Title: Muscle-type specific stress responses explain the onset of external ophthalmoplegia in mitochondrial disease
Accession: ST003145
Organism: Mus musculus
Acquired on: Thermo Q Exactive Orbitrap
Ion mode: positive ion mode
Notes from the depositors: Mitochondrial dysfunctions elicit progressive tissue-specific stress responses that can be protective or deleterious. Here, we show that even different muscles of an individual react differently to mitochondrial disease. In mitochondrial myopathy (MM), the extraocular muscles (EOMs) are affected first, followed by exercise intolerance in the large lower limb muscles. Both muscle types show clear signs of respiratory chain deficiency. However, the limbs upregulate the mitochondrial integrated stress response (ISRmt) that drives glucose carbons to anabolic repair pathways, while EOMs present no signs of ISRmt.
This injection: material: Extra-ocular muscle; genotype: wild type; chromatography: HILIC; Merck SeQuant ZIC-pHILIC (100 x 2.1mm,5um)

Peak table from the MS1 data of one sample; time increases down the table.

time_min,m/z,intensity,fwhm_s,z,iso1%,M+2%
3.53,248.222,3.1e5,39,-,-,-
3.53,166.107,2.7e5,56,-,-,-
3.53,224.186,1.7e5,37,-,-,-
3.53,218.229,1.6e5,19,-,-,-
3.53,181.017,1.3e5,12,-,-,-
3.53,56.013,1.2e5,55,-,-,-
3.53,218.295,1.2e5,11,-,-,-
3.53,105.055,9.2e4,15,-,-,-
3.53,230.175,9.1e4,13,-,-,-
3.53,97.065,8.7e4,29,-,-,-
3.55,303.074,4.4e5,19,-,-,-
3.55,329.005,4.2e5,102,-,-,-
3.55,200.201,4.0e5,32,-,-,-
3.55,134.081,2.7e5,42,-,-,-
3.55,328.152,1.0e5,14,-,-,-
3.55,115.070,9.8e4,36,-,-,-
3.55,265.069,9.5e4,7,-,-,-
3.57,218.195,1.7e5,36,-,-,-
3.57,217.084,1.0e5,23,-,-,-
3.57,167.070,8.7e4,26,-,-,-
3.59,58.065,1.9e5,7,-,-,-
3.59,114.055,1.3e5,43,-,-,-
3.59,99.092,1.0e5,22,-,-,-
3.61,218.226,3.2e5,21,-,-,-
3.61,206.139,9.5e4,20,-,-,-
3.61,124.097,8.9e4,22,-,-,-
3.63,204.186,1.0e5,7,-,-,-
3.63,314.181,9.2e4,21,-,-,-
3.65,218.125,9.0e4,19,-,-,-
3.67,198.185,2.9e5,39,-,-,-
3.67,391.284,1.6e5,40,-,-,-
3.74,69.045,1.8e6,5,-,-,-
3.74,59.061,1.4e6,6,-,-,-
3.74,196.170,6.4e5,41,-,-,-
3.74,202.170,2.4e5,11,-,-,-
3.76,123.051,7.8e5,28,-,-,-
3.76,199.169,9.6e4,28,-,-,-
3.78,124.052,5.4e5,26,-,-,-
3.78,245.100,2.2e5,33,-,-,-
3.78,309.227,1.0e5,33,-,-,-
